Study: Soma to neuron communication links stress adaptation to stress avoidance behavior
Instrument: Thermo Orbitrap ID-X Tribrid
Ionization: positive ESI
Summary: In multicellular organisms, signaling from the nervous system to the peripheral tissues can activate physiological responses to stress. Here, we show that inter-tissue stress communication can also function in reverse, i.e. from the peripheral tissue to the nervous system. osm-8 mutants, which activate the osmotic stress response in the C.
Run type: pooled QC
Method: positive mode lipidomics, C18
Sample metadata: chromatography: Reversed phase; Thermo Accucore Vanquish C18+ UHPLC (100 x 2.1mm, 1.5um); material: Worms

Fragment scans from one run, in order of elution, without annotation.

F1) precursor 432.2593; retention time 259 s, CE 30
88.112 : 1000, 99.045 : 237, 215.842 : 224, 187.847 : 214

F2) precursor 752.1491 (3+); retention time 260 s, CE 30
184.073 : 1000, 752.152 : 499, 312.715 : 269, 216.123 : 259, 202.108 : 255, 284.187 : 126, 485.288 : 120, 541.351 : 111, 166.159 : 103, 285.183 : 101

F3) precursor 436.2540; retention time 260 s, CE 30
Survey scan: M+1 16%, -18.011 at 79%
74.097 : 1000, 53.776 : 875, 288.884 : 836, 148.396 : 809, 115.329 : 799, 81.699 : 791, 154.163 : 764, 230.461 : 736

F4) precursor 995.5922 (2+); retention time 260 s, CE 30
216.123 : 1000, 995.592 : 492, 298.201 : 344, 285.182 : 265, 202.108 : 240, 166.159 : 223, 889.034 : 168, 499.303 : 167, 747.450 : 139, 888.535 : 123

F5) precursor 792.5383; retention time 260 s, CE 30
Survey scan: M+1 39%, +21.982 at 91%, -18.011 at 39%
184.073 : 1000

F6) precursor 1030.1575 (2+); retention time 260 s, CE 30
1030.159 : 1000, 184.169 : 496, 216.123 : 465, 166.159 : 344, 880.069 : 266, 298.203 : 260, 202.108 : 183, 879.570 : 177, 285.181 : 147, 1763.141 : 134

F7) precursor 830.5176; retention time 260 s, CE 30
184.073 : 1000

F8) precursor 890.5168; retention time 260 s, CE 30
184.073 : 1000

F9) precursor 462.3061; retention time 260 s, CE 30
88.112 : 1000, 59.060 : 619, 102.127 : 493, 156.929 : 422, 250.028 : 403, 71.085 : 390, 108.984 : 381

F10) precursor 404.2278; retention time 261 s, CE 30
88.112 : 1000, 99.044 : 452, 199.063 : 406, 105.112 : 400, 166.192 : 372, 59.061 : 366, 135.178 : 361, 113.971 : 352, 102.128 : 344

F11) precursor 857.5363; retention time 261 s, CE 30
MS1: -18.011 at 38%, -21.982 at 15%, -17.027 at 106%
184.073 : 1000, 185.077 : 61

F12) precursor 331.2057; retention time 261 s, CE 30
331.208 : 1000, 220.245 : 335, 250.981 : 324, 112.038 : 302, 228.198 : 284

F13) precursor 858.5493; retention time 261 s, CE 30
184.073 : 1000

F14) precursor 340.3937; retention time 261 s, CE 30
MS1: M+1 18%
340.394 : 1000, 80.991 : 45, 239.040 : 40, 102.128 : 37

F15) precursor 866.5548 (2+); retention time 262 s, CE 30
184.073 : 1000, 866.552 : 179, 683.471 : 104

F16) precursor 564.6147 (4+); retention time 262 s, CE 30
564.618 : 1000, 173.081 : 433, 510.833 : 356, 216.123 : 313, 202.107 : 286, 312.715 : 272, 511.087 : 262, 485.287 : 221, 541.346 : 172, 1664.299 : 157

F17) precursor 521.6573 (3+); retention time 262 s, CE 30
184.074 : 1000, 379.607 : 829, 515.361 : 805, 394.102 : 772

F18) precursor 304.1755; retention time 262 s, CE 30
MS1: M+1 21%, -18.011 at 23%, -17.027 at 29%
219.090 : 1000, 281.868 : 909, 71.069 : 875, 75.177 : 789, 148.762 : 721

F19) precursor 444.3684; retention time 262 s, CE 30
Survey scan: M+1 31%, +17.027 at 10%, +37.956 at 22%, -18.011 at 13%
59.060 : 1000, 157.049 : 981, 88.112 : 794, 107.279 : 434, 85.611 : 371

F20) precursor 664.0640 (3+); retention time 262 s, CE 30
184.073 : 1000, 216.123 : 246, 202.108 : 117, 664.069 : 107, 592.691 : 94, 285.183 : 66, 593.021 : 65, 1742.443 : 54, 387.189 : 49, 485.291 : 48

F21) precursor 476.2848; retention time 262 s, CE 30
88.112 : 1000, 102.128 : 734, 201.997 : 638, 58.251 : 597, 133.610 : 595

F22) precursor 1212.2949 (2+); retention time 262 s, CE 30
1212.299 : 1000, 184.170 : 353, 341.243 : 243, 202.109 : 173, 367.259 : 158, 1062.213 : 150, 285.185 : 134, 915.768 : 128, 1784.089 : 122, 206.267 : 120

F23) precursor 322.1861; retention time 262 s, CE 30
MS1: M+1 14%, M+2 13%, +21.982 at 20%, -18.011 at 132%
104.591 : 1000, 69.316 : 995, 78.576 : 968, 171.262 : 875, 163.845 : 852

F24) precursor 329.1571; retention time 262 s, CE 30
113.683 : 1000, 103.390 : 986, 149.723 : 924, 247.317 : 862, 53.483 : 825, 171.415 : 789

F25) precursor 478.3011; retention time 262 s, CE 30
88.112 : 1000, 99.043 : 728, 59.060 : 655, 205.414 : 454, 89.595 : 449, 54.256 : 448

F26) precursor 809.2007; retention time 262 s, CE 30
184.073 : 1000, 123.117 : 131, 202.107 : 128, 285.183 : 117, 184.170 : 98, 485.284 : 80, 625.438 : 78, 166.159 : 78, 284.187 : 74, 102.092 : 67

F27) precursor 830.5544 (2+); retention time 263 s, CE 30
184.073 : 1000, 830.554 : 106

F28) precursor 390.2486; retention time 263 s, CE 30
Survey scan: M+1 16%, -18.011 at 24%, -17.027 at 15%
149.024 : 1000, 88.112 : 477, 113.060 : 433, 184.074 : 409, 225.058 : 389, 193.216 : 387, 123.080 : 377, 244.013 : 336

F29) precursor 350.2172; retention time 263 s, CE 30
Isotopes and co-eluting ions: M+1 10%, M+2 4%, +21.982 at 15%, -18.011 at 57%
64.746 : 1000, 189.117 : 974

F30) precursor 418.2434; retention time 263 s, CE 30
59.060 : 1000, 88.112 : 910, 66.008 : 753, 136.020 : 736, 187.775 : 683, 98.112 : 655

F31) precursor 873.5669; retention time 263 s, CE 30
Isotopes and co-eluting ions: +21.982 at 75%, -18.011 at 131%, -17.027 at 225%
184.073 : 1000, 786.488 : 85, 185.076 : 54

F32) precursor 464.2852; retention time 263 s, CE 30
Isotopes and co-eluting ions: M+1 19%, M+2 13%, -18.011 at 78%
159.048 : 1000, 309.717 : 943, 97.065 : 914, 51.947 : 899, 110.864 : 867

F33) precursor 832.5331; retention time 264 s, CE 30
184.073 : 1000, 185.077 : 48

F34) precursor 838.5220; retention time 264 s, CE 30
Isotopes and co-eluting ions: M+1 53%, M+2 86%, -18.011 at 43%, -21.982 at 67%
184.073 : 1000, 185.077 : 57, 838.517 : 41

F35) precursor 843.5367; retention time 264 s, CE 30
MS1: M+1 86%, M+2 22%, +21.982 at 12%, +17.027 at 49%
184.073 : 1000, 185.077 : 103

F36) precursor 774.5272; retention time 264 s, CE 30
184.073 : 1000, 591.403 : 48, 774.525 : 44

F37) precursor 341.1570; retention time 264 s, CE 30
341.157 : 1000, 209.079 : 737, 123.042 : 728, 195.129 : 570

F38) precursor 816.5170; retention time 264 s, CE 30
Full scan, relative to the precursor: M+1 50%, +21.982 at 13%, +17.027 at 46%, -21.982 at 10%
184.073 : 1000

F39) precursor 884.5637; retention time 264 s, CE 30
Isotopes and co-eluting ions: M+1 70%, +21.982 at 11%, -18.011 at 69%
184.073 : 1000, 838.521 : 64

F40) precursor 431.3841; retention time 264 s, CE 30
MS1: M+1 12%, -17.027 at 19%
88.112 : 1000, 119.086 : 840, 59.060 : 660, 113.059 : 577, 52.972 : 529

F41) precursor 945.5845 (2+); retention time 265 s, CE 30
945.587 : 1000, 216.123 : 950, 298.200 : 381, 202.108 : 286, 839.018 : 249, 838.526 : 248, 166.159 : 222, 499.301 : 203, 260.150 : 189, 285.182 : 184

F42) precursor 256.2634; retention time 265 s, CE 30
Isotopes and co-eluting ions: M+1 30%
256.263 : 1000, 111.044 : 168, 69.442 : 118, 77.924 : 112, 102.656 : 105

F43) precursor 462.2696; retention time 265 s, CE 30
88.112 : 1000, 102.127 : 906, 97.065 : 725, 231.973 : 687, 360.664 : 682, 448.156 : 673, 345.043 : 646

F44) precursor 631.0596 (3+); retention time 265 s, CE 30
216.123 : 1000, 631.063 : 831, 202.108 : 490, 391.742 : 364, 796.994 : 288, 559.688 : 283, 284.681 : 282, 260.151 : 281, 559.353 : 256, 184.133 : 245

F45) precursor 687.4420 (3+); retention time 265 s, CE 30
687.440 : 1000, 216.124 : 408, 184.073 : 343, 202.107 : 184, 548.702 : 166, 184.170 : 160, 548.543 : 138, 522.018 : 133, 285.184 : 129, 298.200 : 128

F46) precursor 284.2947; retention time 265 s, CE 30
284.294 : 1000, 50.047 : 191, 85.070 : 158, 119.918 : 137, 217.275 : 133

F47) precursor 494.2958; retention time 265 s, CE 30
137.730 : 1000, 384.603 : 969, 91.257 : 939, 82.043 : 898, 225.370 : 893, 180.588 : 877, 97.067 : 823

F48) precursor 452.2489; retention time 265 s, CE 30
89.060 : 1000, 239.148 : 572, 133.087 : 559, 113.111 : 366

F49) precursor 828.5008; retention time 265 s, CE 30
184.073 : 1000

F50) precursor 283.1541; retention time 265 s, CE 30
104.993 : 1000, 123.080 : 755, 59.898 : 719, 59.977 : 693

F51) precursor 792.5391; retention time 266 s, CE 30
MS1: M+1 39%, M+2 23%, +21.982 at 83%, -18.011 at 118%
184.073 : 1000, 86.096 : 48

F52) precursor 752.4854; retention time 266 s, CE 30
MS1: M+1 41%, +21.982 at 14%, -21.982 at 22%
184.073 : 1000

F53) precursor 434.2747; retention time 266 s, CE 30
88.112 : 1000, 99.044 : 657, 123.080 : 456, 240.914 : 412

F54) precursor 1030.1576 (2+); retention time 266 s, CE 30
1030.163 : 1000, 184.169 : 422, 216.123 : 393, 880.067 : 160, 298.202 : 154, 923.595 : 135, 923.109 : 123, 166.159 : 118, 823.038 : 103, 880.568 : 98

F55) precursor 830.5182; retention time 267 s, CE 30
184.073 : 1000

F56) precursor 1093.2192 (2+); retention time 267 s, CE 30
1093.220 : 1000, 385.270 : 220, 1719.090 : 102, 467.348 : 92, 285.181 : 89, 202.107 : 81, 2002.286 : 76, 942.623 : 71, 759.493 : 69, 800.539 : 67

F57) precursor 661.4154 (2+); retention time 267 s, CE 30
184.073 : 1000, 216.123 : 192, 661.420 : 142, 202.107 : 125, 284.682 : 104, 554.360 : 103, 412.767 : 96, 258.169 : 93, 1199.396 : 90, 686.738 : 86

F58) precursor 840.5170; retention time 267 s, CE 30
184.073 : 1000

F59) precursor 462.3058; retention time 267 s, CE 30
88.112 : 1000, 102.128 : 716, 97.065 : 710, 99.044 : 571, 59.060 : 567, 177.168 : 441

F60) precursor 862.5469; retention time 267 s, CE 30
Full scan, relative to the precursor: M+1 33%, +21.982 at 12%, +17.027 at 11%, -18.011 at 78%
184.073 : 1000, 185.076 : 117, 679.451 : 44
